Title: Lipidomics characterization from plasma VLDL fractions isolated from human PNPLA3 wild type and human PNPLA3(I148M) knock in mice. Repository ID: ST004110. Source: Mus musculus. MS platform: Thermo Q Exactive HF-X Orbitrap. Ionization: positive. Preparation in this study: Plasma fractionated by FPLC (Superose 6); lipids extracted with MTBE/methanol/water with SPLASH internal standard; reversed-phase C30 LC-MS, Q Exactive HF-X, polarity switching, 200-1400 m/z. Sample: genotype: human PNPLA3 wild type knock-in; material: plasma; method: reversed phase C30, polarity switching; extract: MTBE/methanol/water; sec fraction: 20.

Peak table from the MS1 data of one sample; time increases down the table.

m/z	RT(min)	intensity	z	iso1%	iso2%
744.675	23.68	2.0e5	-	-	-
549.482	23.68	1.9e5	-	-	-
730.660	23.68	1.7e5	-	-	-
1015.000	23.68	1.6e5	-	-	-
349.235	23.68	1.5e5	-	-	-
204.124	23.68	1.4e5	-	-	-
547.289	23.69	2.2e5	-	-	-
255.218	23.69	1.9e5	-	-	-
452.358	23.69	1.8e5	-	-	-
937.900	23.69	1.7e5	-	-	-
249.133	23.69	1.6e5	-	-	-
798.721	23.69	1.3e5	-	-	-
409.198	23.71	2.4e5	-	-	-
246.120	23.71	2.2e5	-	-	-
373.183	23.71	1.8e5	-	-	-
222.135	23.71	1.8e5	-	-	-
211.097	23.71	1.7e5	-	-	-
409.255	23.72	3.7e5	-	-	-
248.124	23.72	2.4e5	-	-	-
210.099	23.72	2.2e5	-	-	-
268.140	23.72	2.2e5	-	-	-
327.178	23.72	2.0e5	-	-	-
310.113	23.72	1.9e5	-	-	-
791.690	23.72	1.8e5	-	-	-
494.477	23.72	1.8e5	-	-	-
357.152	23.72	1.7e5	-	-	-
605.600	23.72	1.6e5	-	-	-
757.792	23.72	1.4e5	-	-	-
341.194	23.72	1.3e5	-	-	-
725.688	23.74	2.5e5	-	-	-
757.694	23.74	1.9e5	-	-	-
301.126	23.74	1.8e5	-	-	-
229.105	23.74	1.5e5	-	-	-
419.315	23.74	1.4e5	-	-	-
276.107	23.75	4.3e5	-	-	-
814.715	23.75	2.8e5	1	60	-
740.702	23.75	2.1e5	-	-	-
743.678	23.75	2.1e5	-	-	-
571.462	23.75	2.0e5	-	-	-
420.332	23.75	1.8e5	-	-	-
304.121	23.75	1.6e5	-	-	-
329.245	23.75	1.5e5	-	-	-
201.123	23.75	1.4e5	-	-	-
272.155	23.76	3.6e5	-	-	-
278.269	23.76	1.9e5	-	-	-
277.202	23.78	1.7e5	-	-	-
264.181	23.78	1.4e5	-	-	-
339.139	23.79	4.7e5	-	-	-
1049.132	23.79	3.3e5	-	-	-
365.155	23.79	1.7e5	-	-	-
966.042	23.81	3.5e5	-	-	-
438.228	23.81	3.4e5	-	-	-
297.192	23.81	2.0e5	-	-	-
1071.940	23.81	1.8e5	-	-	-
212.176	23.81	1.7e5	-	-	-
408.333	23.81	1.7e5	-	-	-
224.150	23.81	1.5e5	-	-	-
875.756	23.82	2.5e5	-	-	-
1077.162	23.82	2.5e5	-	-	-
722.590	23.84	5.6e5	-	-	-
406.329	23.84	4.3e5	-	-	-
1126.121	23.84	3.4e5	1	91	-
365.192	23.84	2.0e5	-	-	-
744.675	23.84	2.0e5	-	-	-
1013.997	23.84	1.9e5	1	79	-
217.120	23.84	1.7e5	-	-	-
293.209	23.84	1.7e5	-	-	-
354.285	23.84	1.5e5	-	-	-
281.234	23.84	1.3e5	-	-	-
680.579	23.85	3.7e5	-	-	-
390.298	23.85	2.6e5	-	-	-
705.591	23.85	2.6e5	-	-	-
388.254	23.85	2.5e5	-	-	-
261.196	23.85	1.7e5	-	-	-
261.066	23.85	1.7e5	-	-	-
722.722	23.85	1.5e5	-	-	-
908.975	23.87	2.9e5	-	-	-
261.243	23.87	1.8e5	-	-	-
1044.032	23.87	1.8e5	-	-	-
311.183	23.87	1.7e5	-	-	-
453.398	23.87	1.5e5	-	-	-
212.139	23.88	1.5e5	-	-	-
288.130	23.88	1.5e5	-	-	-
669.628	23.88	1.4e5	-	-	-
729.760	23.90	1.7e5	-	-	-
211.097	23.90	1.4e5	-	-	-
257.136	23.91	1.9e5	-	-	-
267.157	23.92	2.1e5	-	-	-
293.172	23.92	1.7e5	-	-	-
524.368	23.92	1.6e5	-	-	-
894.886	23.94	5.0e5	1	57	-
259.140	23.94	2.8e5	-	-	-
329.157	23.94	1.7e5	-	-	-
577.513	23.94	1.7e5	-	-	-
430.365	23.94	1.4e5	-	-	-
286.238	23.95	2.0e5	-	-	-
214.180	23.97	1.6e5	-	-	-
224.150	23.97	1.4e5	-	-	-
269.211	23.97	1.4e5	-	-	-
668.618	23.98	2.2e5	-	-	-
263.112	23.98	1.6e5	-	-	-
252.109	23.98	1.3e5	-	-	-
444.187	23.98	1.2e5	-	-	-
222.172	24.00	1.5e5	-	-	-
357.152	24.00	1.3e5	-	-	-
1155.156	24.01	2.6e5	-	-	-
293.209	24.01	1.7e5	-	-	-
321.264	24.01	1.7e5	-	-	-
216.160	24.01	1.4e5	-	-	-
440.386	24.01	1.4e5	-	-	-
1068.079	24.03	1.9e5	-	-	-
452.358	24.03	1.9e5	-	-	-
252.181	24.03	1.6e5	-	-	-
859.762	24.03	1.4e5	-	-	-
209.165	24.04	1.8e5	-	-	-
453.326	24.04	1.8e5	-	-	-
1013.997	24.04	1.7e5	-	-	-
219.145	24.06	3.1e5	-	-	-
1182.185	24.06	2.5e5	-	-	-
815.718	24.06	2.0e5	-	-	-
283.187	24.06	1.9e5	-	-	-
384.347	24.06	1.8e5	-	-	-
211.097	24.06	1.8e5	-	-	-
313.996	24.06	1.7e5	-	-	-
522.509	24.06	1.5e5	-	-	-
229.105	24.07	1.9e5	-	-	-
739.573	24.08	5.4e5	-	-	-
937.007	24.08	4.3e5	-	-	-
551.241	24.08	3.4e5	-	-	-
255.145	24.08	2.5e5	-	-	-
294.939	24.08	2.3e5	-	-	-
686.656	24.08	2.1e5	-	-	-
874.787	24.08	1.9e5	-	-	-
561.573	24.08	1.7e5	-	-	-
798.722	24.08	1.7e5	-	-	-
740.702	24.08	1.6e5	-	-	-
263.187	24.08	1.5e5	-	-	-
621.600	24.08	1.5e5	-	-	-
1021.103	24.10	4.1e5	-	-	-
577.570	24.10	2.3e5	-	-	-
294.155	24.10	2.2e5	-	-	-
518.260	24.10	2.0e5	-	-	-
475.394	24.10	1.7e5	-	-	-
593.569	24.10	1.4e5	-	-	-
240.145	24.11	2.0e5	-	-	-
993.071	24.13	4.7e5	-	-	-
373.183	24.13	1.9e5	-	-	-
829.800	24.13	1.6e5	-	-	-
453.398	24.13	1.6e5	-	-	-
240.153	24.13	1.5e5	-	-	-
752.522	24.14	2.9e5	-	-	-
1050.134	24.14	2.8e5	-	-	-
406.293	24.14	2.0e5	-	-	-
1096.111	24.14	1.8e5	-	-	-
969.995	24.14	1.6e5	-	-	-
224.150	24.14	1.6e5	-	-	-
273.131	24.14	1.6e5	-	-	-
1071.941	24.14	1.4e5	-	-	-
577.513	24.14	1.4e5	-	-	-
213.110	24.16	4.4e5	-	-	-
1072.063	24.16	2.5e5	-	-	-
249.156	24.16	2.0e5	-	-	-
430.364	24.16	2.0e5	-	-	-
268.140	24.16	1.9e5	-	-	-
378.321	24.16	1.9e5	-	-	-
469.393	24.16	1.8e5	-	-	-
329.245	24.16	1.7e5	-	-	-
325.260	24.16	1.7e5	-	-	-
335.978	24.16	1.5e5	-	-	-
210.085	24.17	2.0e5	-	-	-
255.218	24.17	2.0e5	-	-	-
722.721	24.17	1.6e5	-	-	-
277.202	24.17	1.6e5	-	-	-
235.192	24.17	1.6e5	-	-	-
293.172	24.17	1.5e5	-	-	-
365.155	24.17	1.5e5	-	-	-
285.192	24.17	1.5e5	-	-	-
778.784	24.17	1.4e5	-	-	-
345.189	24.19	2.0e5	-	-	-
542.427	24.19	1.9e5	-	-	-
496.385	24.19	1.9e5	-	-	-
278.269	24.19	1.4e5	-	-	-
219.124	24.20	1.6e5	-	-	-
524.368	24.22	1.7e5	-	-	-
245.161	24.23	1.2e5	-	-	-
266.148	24.25	2.0e5	-	-	-
266.173	24.26	3.5e5	-	-	-
261.066	24.26	1.9e5	-	-	-
686.440	24.26	1.9e5	-	-	-
1182.183	24.26	1.8e5	-	-	-
278.160	24.26	1.8e5	-	-	-
666.603	24.26	1.6e5	-	-	-
214.180	24.27	1.8e5	-	-	-
408.333	24.27	1.7e5	-	-	-
1105.191	24.27	1.6e5	-	-	-
202.144	24.29	3.4e5	-	-	-
261.242	24.29	2.0e5	-	-	-
264.181	24.29	1.7e5	-	-	-
294.155	24.30	2.1e5	-	-	-
909.978	24.30	1.7e5	-	-	-
332.149	24.30	1.6e5	-	-	-
344.176	24.32	4.4e5	-	-	-
685.436	24.32	3.3e5	-	-	-
279.144	24.32	1.8e5	-	-	-
249.096	24.32	1.3e5	-	-	-
230.133	24.32	1.2e5	-	-	-
1183.188	24.33	2.1e5	-	-	-
261.196	24.33	1.8e5	-	-	-
549.482	24.33	1.7e5	-	-	-
329.157	24.33	1.4e5	-	-	-
419.315	24.35	1.6e5	-	-	-
420.332	24.35	1.4e5	-	-	-
322.223	24.35	1.2e5	-	-	-
786.685	24.36	5.7e5	1	52	-
229.155	24.36	4.7e5	-	-	-
1007.865	24.36	4.4e5	-	-	-
372.280	24.36	1.9e5	-	-	-
1014.999	24.36	1.9e5	-	-	-
1013.996	24.36	1.8e5	-	-	-
277.202	24.36	1.8e5	-	-	-
217.120	24.36	1.8e5	-	-	-
1068.078	24.36	1.7e5	-	-	-
293.172	24.36	1.7e5	-	-	-
830.711	24.36	1.6e5	-	-	-
364.305	24.36	1.6e5	-	-	-
354.285	24.36	1.6e5	-	-	-
701.583	24.36	1.3e5	-	-	-
279.106	24.38	4.1e5	-	-	-
1100.095	24.38	2.0e5	-	-	-
302.234	24.38	1.6e5	-	-	-
204.124	24.38	1.5e5	-	-	-
1040.047	24.39	2.2e5	-	-	-
204.160	24.39	2.1e5	-	-	-
829.800	24.39	1.8e5	-	-	-
730.660	24.39	1.7e5	-	-	-
340.332	24.41	2.2e5	-	-	-
547.289	24.42	1.9e5	-	-	-
263.082	24.42	1.9e5	-	-	-
669.628	24.42	1.8e5	-	-	-
265.091	24.44	4.0e5	-	-	-
335.219	24.44	2.1e5	-	-	-
466.376	24.44	2.0e5	-	-	-
258.156	24.44	1.7e5	-	-	-
329.005	24.44	1.6e5	-	-	-
263.112	24.44	1.5e5	-	-	-
522.509	24.44	1.5e5	-	-	-
240.153	24.44	1.3e5	-	-	-
1182.185	24.45	1.9e5	-	-	-
577.569	24.45	1.9e5	-	-	-
233.101	24.45	1.8e5	-	-	-
338.217	24.45	1.8e5	-	-	-
524.368	24.45	1.6e5	-	-	-
325.260	24.45	1.5e5	-	-	-
279.158	24.45	1.4e5	-	-	-
967.043	24.45	1.4e5	-	-	-
765.720	24.46	2.3e5	-	-	-
301.126	24.46	2.1e5	-	-	-
278.160	24.46	1.7e5	-	-	-
619.596	24.46	1.5e5	-	-	-
339.214	24.46	1.4e5	-	-	-
211.097	24.48	2.4e5	-	-	-
565.538	24.48	2.2e5	-	-	-
321.167	24.48	1.5e5	-	-	-
658.511	24.49	2.1e5	-	-	-
228.146	24.49	1.9e5	-	-	-
257.136	24.49	1.8e5	-	-	-
600.469	24.49	1.4e5	-	-	-
1037.093	24.49	1.3e5	-	-	-
517.257	24.51	5.3e5	-	-	-
381.150	24.51	3.3e5	-	-	-
726.612	24.51	3.0e5	-	-	-
483.272	24.51	2.7e5	-	-	-
751.633	24.51	2.3e5	-	-	-
637.625	24.51	2.3e5	-	-	-
743.678	24.51	2.0e5	-	-	-
254.161	24.51	2.0e5	-	-	-
378.321	24.51	1.7e5	-	-	-
593.569	24.51	1.6e5	-	-	-
310.112	24.51	1.6e5	-	-	-
275.147	24.51	1.5e5	-	-	-
218.108	24.51	1.3e5	-	-	-
1071.061	24.52	4.5e5	-	-	-
1099.093	24.52	3.8e5	-	-	-
990.867	24.52	2.1e5	-	-	-
509.475	24.52	1.9e5	-	-	-
384.347	24.52	1.9e5	-	-	-
252.181	24.52	1.5e5	-	-	-
222.171	24.54	1.7e5	-	-	-
969.890	24.57	1.6e5	-	-	-
757.693	24.58	1.9e5	-	-	-
224.922	24.58	1.9e5	-	-	-
291.254	24.58	1.8e5	-	-	-
210.085	24.59	1.9e5	-	-	-
452.358	24.59	1.9e5	-	-	-
338.217	24.59	1.6e5	-	-	-
750.754	24.59	1.3e5	-	-	-
621.601	24.59	1.3e5	-	-	-
337.105	24.61	3.7e5	-	-	-
830.710	24.61	1.7e5	-	-	-
791.690	24.61	1.6e5	-	-	-
272.186	24.61	1.4e5	-	-	-
243.170	24.61	1.3e5	-	-	-
1013.996	24.62	2.4e5	-	-	-
240.171	24.62	2.1e5	-	-	-
204.124	24.62	1.8e5	-	-	-
329.245	24.62	1.5e5	-	-	-
494.477	24.62	1.4e5	-	-	-
218.108	24.62	1.4e5	-	-	-
674.620	24.62	1.3e5	-	-	-
299.110	24.64	4.8e5	-	-	-
413.266	24.64	4.3e5	-	-	-
267.144	24.64	2.2e5	-	-	-
270.156	24.64	2.0e5	-	-	-
313.198	24.64	2.0e5	-	-	-
407.335	24.64	1.7e5	-	-	-
210.099	24.65	2.2e5	-	-	-
255.218	24.65	2.1e5	-	-	-
332.149	24.65	1.7e5	-	-	-
496.385	24.65	1.6e5	-	-	-
335.978	24.65	1.5e5	-	-	-
354.285	24.65	1.5e5	-	-	-
309.154	24.65	1.5e5	-	-	-
263.187	24.65	1.5e5	-	-	-
252.109	24.65	1.4e5	-	-	-
766.718	24.67	3.4e5	-	-	-
565.538	24.67	2.0e5	-	-	-
432.281	24.67	2.0e5	-	-	-
549.482	24.67	1.9e5	-	-	-
263.112	24.67	1.8e5	-	-	-
577.513	24.67	1.6e5	-	-	-
778.784	24.67	1.5e5	-	-	-
302.234	24.68	1.6e5	-	-	-
420.347	24.68	1.3e5	-	-	-
214.180	24.70	1.9e5	-	-	-
378.321	24.70	1.8e5	-	-	-
320.147	24.70	1.6e5	-	-	-
600.469	24.71	1.7e5	-	-	-
1071.940	24.71	1.5e5	-	-	-
408.333	24.73	1.9e5	-	-	-
798.721	24.73	1.6e5	-	-	-
365.155	24.73	1.6e5	-	-	-
392.314	24.74	4.5e5	-	-	-
248.135	24.74	2.7e5	-	-	-
524.368	24.74	1.9e5	-	-	-
329.157	24.74	1.7e5	-	-	-
277.202	24.74	1.4e5	-	-	-
649.632	24.74	1.4e5	-	-	-
261.242	24.75	1.9e5	-	-	-
392.288	24.75	1.7e5	-	-	-
1040.047	24.75	1.7e5	-	-	-
257.136	24.75	1.6e5	-	-	-
475.394	24.75	1.5e5	-	-	-
499.404	24.75	1.3e5	-	-	-
669.629	24.77	2.1e5	-	-	-
278.269	24.77	1.7e5	-	-	-
430.364	24.78	1.8e5	-	-	-
209.165	24.80	1.8e5	-	-	-
335.978	24.80	1.6e5	-	-	-
294.155	24.81	2.7e5	-	-	-
561.573	24.81	1.8e5	-	-	-
279.158	24.81	1.5e5	-	-	-
1050.134	24.83	2.4e5	-	-	-
381.341	24.83	1.4e5	-	-	-
275.147	24.84	1.9e5	-	-	-
453.325	24.84	1.9e5	-	-	-
269.065	24.86	4.6e5	-	-	-
1040.047	24.86	2.0e5	-	-	-
293.209	24.86	1.8e5	-	-	-
547.289	24.86	1.8e5	-	-	-
453.398	24.86	1.7e5	-	-	-
494.477	24.86	1.6e5	-	-	-
258.156	24.86	1.5e5	-	-	-
549.482	24.86	1.4e5	-	-	-
225.207	24.86	1.4e5	-	-	-
565.537	24.87	1.8e5	-	-	-
1068.079	24.87	1.8e5	-	-	-
228.146	24.87	1.6e5	-	-	-
214.217	24.89	1.9e5	-	-	-
271.176	24.89	1.8e5	-	-	-
261.196	24.89	1.6e5	-	-	-
211.144	24.89	1.2e5	-	-	-
243.171	24.89	1.2e5	-	-	-
311.256	24.90	2.2e5	-	-	-
1182.185	24.90	2.2e5	1	90	-
518.260	24.90	1.9e5	-	-	-
990.866	24.90	1.9e5	-	-	-
909.978	24.90	1.8e5	-	-	-
1096.109	24.90	1.8e5	-	-	-
372.280	24.90	1.8e5	-	-	-
270.156	24.90	1.6e5	-	-	-
215.079	24.92	4.9e5	-	-	-
1072.063	24.92	2.2e5	-	-	-
204.124	24.92	2.1e5	-	-	-
829.800	24.92	2.1e5	-	-	-
1014.999	24.92	2.0e5	-	-	-
211.097	24.92	1.9e5	-	-	-
600.469	24.92	1.8e5	-	-	-
257.114	24.92	1.4e5	-	-	-
815.717	24.93	1.6e5	-	-	-
264.181	24.93	1.5e5	-	-	-
